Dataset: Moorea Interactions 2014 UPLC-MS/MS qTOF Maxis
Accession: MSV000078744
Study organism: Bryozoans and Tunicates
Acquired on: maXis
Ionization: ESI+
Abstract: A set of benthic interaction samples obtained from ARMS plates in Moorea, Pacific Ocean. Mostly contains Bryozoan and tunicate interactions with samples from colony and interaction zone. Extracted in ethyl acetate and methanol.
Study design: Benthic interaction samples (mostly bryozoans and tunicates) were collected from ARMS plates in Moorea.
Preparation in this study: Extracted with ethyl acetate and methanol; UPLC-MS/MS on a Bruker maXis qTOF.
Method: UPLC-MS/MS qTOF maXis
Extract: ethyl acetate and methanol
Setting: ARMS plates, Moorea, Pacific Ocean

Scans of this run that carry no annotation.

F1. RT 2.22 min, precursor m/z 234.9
|Peak m/z|Relative intensity|
|---|---|
|73.0|35|
|160.0|31|
|186.9|35|
|198.9|42|
|199.5|38|
|199.9|35|
|200.9|31|
|216.9|100|
|234.9|46|
|234.9|36|

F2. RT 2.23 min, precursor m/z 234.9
|Peak m/z|Relative intensity|
|---|---|
|98.0|50|
|132.9|44|
|148.7|44|
|150.9|43|
|168.9|42|
|169.0|45|
|198.9|66|
|199.9|41|
|216.9|50|
|234.9|100|

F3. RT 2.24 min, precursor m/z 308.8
|Peak m/z|Relative intensity|
|---|---|
|140.0|38|
|152.0|100|
|171.0|42|
|191.4|53|
|205.1|47|
|232.4|52|
|232.9|48|
|237.3|40|
|261.8|48|
|308.8|76|

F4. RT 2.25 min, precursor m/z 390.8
|Peak m/z|Relative intensity|
|---|---|
|50.6|100|
|144.4|44|
|178.1|44|
|210.9|42|
|260.8|48|
|286.9|42|
|312.8|38|
|319.8|45|
|320.8|60|
|372.8|38|

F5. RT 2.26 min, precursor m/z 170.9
|Peak m/z|Relative intensity|
|---|---|
|98.0|22|
|106.9|41|
|111.0|33|
|116.9|89|
|133.9|55|
|134.9|100|
|134.9|37|
|135.9|27|
|140.3|34|
|152.9|75|

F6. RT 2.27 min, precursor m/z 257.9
|Peak m/z|Relative intensity|
|---|---|
|92.2|41|
|118.9|54|
|124.9|100|
|138.9|52|
|145.0|39|
|186.9|54|
|195.9|56|
|236.9|47|
|253.9|41|
|256.1|40|

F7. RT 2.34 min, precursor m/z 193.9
|Peak m/z|Relative intensity|
|---|---|
|116.9|100|
|134.9|47|
|143.9|55|
|152.9|76|
|158.9|46|
|168.9|57|
|176.9|53|
|182.0|48|
|190.9|54|
|191.9|65|

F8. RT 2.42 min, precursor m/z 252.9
|Peak m/z|Relative intensity|
|---|---|
|60.3|15|
|176.4|14|
|189.3|15|
|194.8|15|
|198.9|45|
|200.9|15|
|216.9|44|
|218.9|30|
|234.9|100|
|235.9|15|

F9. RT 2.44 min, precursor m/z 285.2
|Peak m/z|Relative intensity|
|---|---|
|131.0|56|
|173.9|45|
|182.9|48|
|183.0|59|
|198.9|54|
|207.3|49|
|232.9|49|
|245.9|46|
|246.9|56|
|260.8|100|

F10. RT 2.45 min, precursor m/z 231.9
|Peak m/z|Relative intensity|
|---|---|
|77.1|56|
|147.9|49|
|156.9|52|
|170.9|47|
|180.9|61|
|196.4|56|
|198.9|100|
|212.9|59|
|216.9|86|
|223.4|64|

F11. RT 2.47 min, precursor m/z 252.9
|Peak m/z|Relative intensity|
|---|---|
|120.9|21|
|156.9|18|
|186.9|16|
|198.9|79|
|200.9|22|
|216.9|59|
|232.9|17|
|234.9|100|
|235.9|16|
|236.9|30|

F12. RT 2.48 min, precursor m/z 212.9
|Peak m/z|Relative intensity|
|---|---|
|88.9|56|
|104.9|100|
|106.9|47|
|124.9|80|
|135.9|44|
|144.4|47|
|147.4|41|
|154.9|41|
|169.9|42|
|184.9|43|

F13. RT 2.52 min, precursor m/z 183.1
|Peak m/z|Relative intensity|
|---|---|
|69.3|51|
|88.9|100|
|91.4|53|
|120.9|59|
|133.9|50|
|134.0|55|
|134.4|48|
|142.9|83|
|145.5|49|
|174.9|64|

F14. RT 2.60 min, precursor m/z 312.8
|Peak m/z|Relative intensity|
|---|---|
|164.9|35|
|192.9|41|
|193.0|41|
|219.5|41|
|224.8|42|
|258.8|57|
|270.8|51|
|276.8|94|
|276.9|46|
|294.8|100|

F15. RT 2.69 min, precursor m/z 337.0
|Peak m/z|Relative intensity|
|---|---|
|194.9|46|
|208.8|49|
|214.9|47|
|215.8|48|
|231.9|48|
|233.1|42|
|262.9|47|
|291.8|100|
|295.8|41|
|314.8|42|

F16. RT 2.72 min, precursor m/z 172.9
|Peak m/z|Relative intensity|
|---|---|
|57.2|46|
|74.3|36|
|102.0|41|
|116.9|42|
|120.9|46|
|133.9|48|
|135.1|43|
|138.9|100|
|145.9|65|
|152.9|39|

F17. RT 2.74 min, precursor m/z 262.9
|Peak m/z|Relative intensity|
|---|---|
|52.7|62|
|127.0|46|
|134.9|45|
|175.9|51|
|176.9|52|
|198.9|100|
|200.9|48|
|218.8|56|
|234.9|90|
|244.9|54|

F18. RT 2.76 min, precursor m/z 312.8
|Peak m/z|Relative intensity|
|---|---|
|105.0|41|
|109.1|44|
|163.9|48|
|209.8|43|
|258.8|44|
|276.8|100|
|278.3|41|
|288.8|50|
|289.8|44|
|291.3|41|

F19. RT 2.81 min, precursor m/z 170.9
|Peak m/z|Relative intensity|
|---|---|
|56.0|40|
|88.9|35|
|106.9|46|
|130.0|37|
|134.9|55|
|134.9|48|
|136.4|45|
|152.9|100|
|154.9|39|
|170.9|37|

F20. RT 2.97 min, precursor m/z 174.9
|Peak m/z|Relative intensity|
|---|---|
|100.9|47|
|115.9|43|
|123.7|40|
|134.0|55|
|134.9|43|
|138.9|83|
|152.9|61|
|156.9|100|
|158.9|46|
|174.9|77|

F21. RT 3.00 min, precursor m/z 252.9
|Peak m/z|Relative intensity|
|---|---|
|90.0|34|
|134.9|34|
|185.9|47|
|198.9|53|
|199.9|35|
|202.9|36|
|216.9|100|
|234.9|90|
|248.9|35|
|252.9|39|

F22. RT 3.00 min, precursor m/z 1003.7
|Peak m/z|Relative intensity|
|---|---|
|49.1|20|
|135.0|32|
|295.3|39|
|471.2|41|
|639.1|29|
|774.4|26|
|781.6|33|
|839.4|32|
|943.7|100|
|944.7|35|

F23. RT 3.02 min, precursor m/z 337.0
|Peak m/z|Relative intensity|
|---|---|
|166.9|54|
|208.9|38|
|216.5|68|
|259.8|45|
|260.8|46|
|268.9|43|
|276.9|41|
|282.8|40|
|295.9|100|
|316.8|40|

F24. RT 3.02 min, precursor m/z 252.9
|Peak m/z|Relative intensity|
|---|---|
|134.9|39|
|165.0|41|
|198.9|36|
|200.9|48|
|216.9|77|
|232.5|40|
|233.4|40|
|234.9|100|
|235.9|44|
|252.9|64|

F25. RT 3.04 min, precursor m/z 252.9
|Peak m/z|Relative intensity|
|---|---|
|74.0|22|
|116.9|23|
|195.4|25|
|198.9|79|
|200.9|21|
|203.9|25|
|204.1|22|
|234.9|100|
|240.4|24|
|252.9|21|

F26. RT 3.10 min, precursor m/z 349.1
|Peak m/z|Relative intensity|
|---|---|
|182.9|23|
|237.4|26|
|245.8|24|
|262.9|32|
|282.8|37|
|290.3|27|
|290.8|22|
|310.9|22|
|317.8|31|
|349.1|100|

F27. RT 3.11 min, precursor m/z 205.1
|Peak m/z|Relative intensity|
|---|---|
|90.5|56|
|98.0|48|
|104.3|46|
|122.9|81|
|133.9|50|
|138.9|100|
|153.9|48|
|157.9|46|
|163.9|55|
|194.9|47|

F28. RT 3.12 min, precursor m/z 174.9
|Peak m/z|Relative intensity|
|---|---|
|48.9|23|
|113.4|24|
|120.9|24|
|133.0|30|
|134.9|27|
|138.9|62|
|150.9|26|
|152.9|28|
|156.9|65|
|174.9|100|

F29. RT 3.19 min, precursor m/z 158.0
|Peak m/z|Relative intensity|
|---|---|
|73.9|29|
|89.9|42|
|97.9|31|
|106.9|32|
|115.9|100|
|116.9|60|
|124.9|34|
|133.9|32|
|142.9|32|
|152.9|31|

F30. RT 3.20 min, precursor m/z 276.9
|Peak m/z|Relative intensity|
|---|---|
|103.1|34|
|127.0|38|
|134.1|29|
|143.0|31|
|162.1|31|
|198.9|38|
|199.9|35|
|216.9|100|
|230.9|38|
|235.9|32|

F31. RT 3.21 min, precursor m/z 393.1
|Peak m/z|Relative intensity|
|---|---|
|129.1|27|
|149.0|23|
|185.0|26|
|218.3|23|
|294.8|27|
|294.8|23|
|295.8|27|
|299.8|36|
|311.8|24|
|393.1|100|

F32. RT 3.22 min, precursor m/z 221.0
|Peak m/z|Relative intensity|
|---|---|
|116.9|38|
|122.0|37|
|134.9|100|
|140.9|38|
|145.9|44|
|161.8|50|
|168.9|38|
|172.9|42|
|182.9|38|
|192.9|45|

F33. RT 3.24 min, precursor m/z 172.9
|Peak m/z|Relative intensity|
|---|---|
|106.9|35|
|133.9|69|
|134.9|67|
|138.9|82|
|141.0|33|
|142.5|35|
|146.9|39|
|152.9|63|
|156.9|100|
|164.9|33|

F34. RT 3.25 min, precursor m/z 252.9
|Peak m/z|Relative intensity|
|---|---|
|86.0|27|
|140.0|24|
|157.7|26|
|193.8|31|
|198.9|49|
|200.9|26|
|208.9|36|
|216.9|35|
|234.9|100|
|252.9|47|

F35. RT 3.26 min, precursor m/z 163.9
|Peak m/z|Relative intensity|
|---|---|
|88.9|37|
|94.1|40|
|97.9|40|
|106.9|37|
|114.0|43|
|116.9|42|
|124.9|48|
|130.0|37|
|133.9|100|
|136.9|49|

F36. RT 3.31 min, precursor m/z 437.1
|Peak m/z|Relative intensity|
|---|---|
|205.1|16|
|257.9|19|
|266.9|17|
|288.9|17|
|304.9|18|
|318.1|17|
|349.8|17|
|355.2|19|
|372.9|16|
|437.1|100|

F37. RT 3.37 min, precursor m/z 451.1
|Peak m/z|Relative intensity|
|---|---|
|160.0|22|
|187.1|21|
|209.0|19|
|297.8|19|
|323.5|22|
|356.8|23|
|391.2|20|
|410.1|19|
|451.1|100|
|451.1|38|

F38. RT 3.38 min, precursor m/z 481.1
|Peak m/z|Relative intensity|
|---|---|
|281.3|19|
|337.7|21|
|342.9|22|
|374.8|20|
|383.7|20|
|387.8|24|
|437.1|20|
|474.6|21|
|481.1|100|
|481.2|27|

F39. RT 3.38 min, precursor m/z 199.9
|Peak m/z|Relative intensity|
|---|---|
|54.0|24|
|69.1|21|
|84.2|21|
|107.0|22|
|120.9|35|
|138.9|100|
|140.9|33|
|158.9|41|
|174.9|35|
|175.9|39|

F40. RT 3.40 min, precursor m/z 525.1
|Peak m/z|Relative intensity|
|---|---|
|69.4|42|
|106.5|44|
|159.0|42|
|230.9|52|
|327.0|49|
|338.3|51|
|414.3|45|
|434.7|46|
|516.8|49|
|525.1|100|

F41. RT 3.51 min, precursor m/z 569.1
|Peak m/z|Relative intensity|
|---|---|
|54.9|16|
|265.9|16|
|277.1|16|
|279.1|17|
|290.2|17|
|411.8|19|
|413.1|23|
|434.8|20|
|526.4|17|
|569.1|100|

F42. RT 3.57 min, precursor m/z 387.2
|Peak m/z|Relative intensity|
|---|---|
|160.0|21|
|178.1|28|
|203.7|18|
|205.1|100|
|206.1|77|
|263.8|17|
|270.8|18|
|274.8|18|
|290.2|18|
|302.0|17|

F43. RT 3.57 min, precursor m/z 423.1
|Peak m/z|Relative intensity|
|---|---|
|135.1|42|
|173.0|38|
|205.0|36|
|205.1|100|
|206.1|77|
|227.0|47|
|244.2|41|
|252.5|45|
|382.8|38|
|387.1|47|

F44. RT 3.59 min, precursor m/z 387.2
|Peak m/z|Relative intensity|
|---|---|
|92.6|16|
|159.0|13|
|201.0|15|
|205.1|100|
|206.1|43|
|213.9|14|
|261.8|14|
|262.8|13|
|327.8|14|
|364.8|13|

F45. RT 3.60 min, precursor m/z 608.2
|Peak m/z|Relative intensity|
|---|---|
|64.3|44|
|102.0|40|
|133.1|100|
|151.9|45|
|219.1|40|
|353.1|42|
|426.7|46|
|428.7|43|
|437.1|37|
|504.7|47|

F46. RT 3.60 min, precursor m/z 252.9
|Peak m/z|Relative intensity|
|---|---|
|137.0|49|
|156.9|55|
|157.0|55|
|164.9|50|
|167.9|57|
|184.9|50|
|196.9|53|
|198.9|80|
|216.9|72|
|234.9|100|

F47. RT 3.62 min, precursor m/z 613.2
|Peak m/z|Relative intensity|
|---|---|
|274.8|45|
|370.8|38|
|444.8|35|
|446.7|43|
|482.2|45|
|483.7|42|
|527.0|40|
|538.5|41|
|542.9|42|
|613.2|100|

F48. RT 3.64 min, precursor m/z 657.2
|Peak m/z|Relative intensity|
|---|---|
|241.0|26|
|330.8|20|
|373.1|19|
|420.8|21|
|476.7|19|
|513.6|17|
|533.1|19|
|609.1|19|
|636.7|20|
|657.2|100|

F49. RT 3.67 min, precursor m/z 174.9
|Peak m/z|Relative intensity|
|---|---|
|98.7|41|
|115.9|50|
|116.9|44|
|124.9|51|
|125.0|51|
|138.9|52|
|138.9|46|
|139.9|45|
|156.9|100|
|174.9|61|

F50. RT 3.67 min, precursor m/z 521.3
|Peak m/z|Relative intensity|
|---|---|
|361.7|57|
|401.7|62|
|431.4|64|
|442.4|96|
|448.8|56|
|460.3|60|
|467.1|66|
|498.3|100|
|507.4|62|
|515.8|62|

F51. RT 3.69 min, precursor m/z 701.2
|Peak m/z|Relative intensity|
|---|---|
|175.0|15|
|205.1|16|
|410.7|16|
|446.7|15|
|517.2|18|
|526.4|16|
|533.2|16|
|550.1|18|
|567.7|16|
|701.2|100|

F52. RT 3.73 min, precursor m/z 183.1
|Peak m/z|Relative intensity|
|---|---|
|63.4|50|
|106.9|67|
|115.9|100|
|120.9|57|
|122.9|47|
|124.9|50|
|125.9|56|
|142.9|57|
|156.9|47|
|163.9|58|

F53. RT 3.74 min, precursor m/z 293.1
|Peak m/z|Relative intensity|
|---|---|
|138.0|63|
|138.1|64|
|156.1|62|
|194.0|65|
|206.6|100|
|212.0|77|
|230.0|88|
|251.9|63|
|258.9|67|
|276.8|64|

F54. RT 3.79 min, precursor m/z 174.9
|Peak m/z|Relative intensity|
|---|---|
|101.9|38|
|116.9|38|
|119.9|46|
|120.9|43|
|134.9|100|
|135.9|48|
|138.9|48|
|156.9|44|
|156.9|37|
|174.9|61|

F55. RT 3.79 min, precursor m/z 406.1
|Peak m/z|Relative intensity|
|---|---|
|148.0|14|
|154.1|14|
|216.0|16|
|223.0|18|
|241.9|14|
|253.9|15|
|295.0|15|
|318.4|17|
|335.5|16|
|406.1|100|

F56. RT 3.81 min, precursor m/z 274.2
|Peak m/z|Relative intensity|
|---|---|
|110.5|29|
|173.0|30|
|190.9|26|
|198.9|68|
|208.9|27|
|216.9|52|
|227.9|51|
|234.9|100|
|242.8|26|
|256.1|26|

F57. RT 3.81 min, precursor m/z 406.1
|Peak m/z|Relative intensity|
|---|---|
|124.5|68|
|166.0|74|
|177.1|100|
|221.1|79|
|281.8|74|
|309.4|76|
|326.8|63|
|350.8|66|
|360.3|63|
|364.3|63|

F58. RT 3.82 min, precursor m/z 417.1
|Peak m/z|Relative intensity|
|---|---|
|122.0|52|
|133.0|80|
|144.0|92|
|221.1|52|
|256.0|56|
|275.4|56|
|283.3|56|
|321.8|100|
|350.8|51|
|352.5|50|

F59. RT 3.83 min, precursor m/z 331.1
|Peak m/z|Relative intensity|
|---|---|
|140.1|35|
|163.0|38|
|191.9|41|
|202.8|41|
|215.4|34|
|229.3|33|
|262.1|36|
|269.8|35|
|283.0|34|
|331.1|100|

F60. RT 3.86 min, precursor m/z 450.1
|Peak m/z|Relative intensity|
|---|---|
|122.0|10|
|310.8|11|
|335.0|10|
|359.1|16|
|381.8|10|
|401.6|10|
|409.7|10|
|448.1|10|
|450.1|100|
|450.2|10|
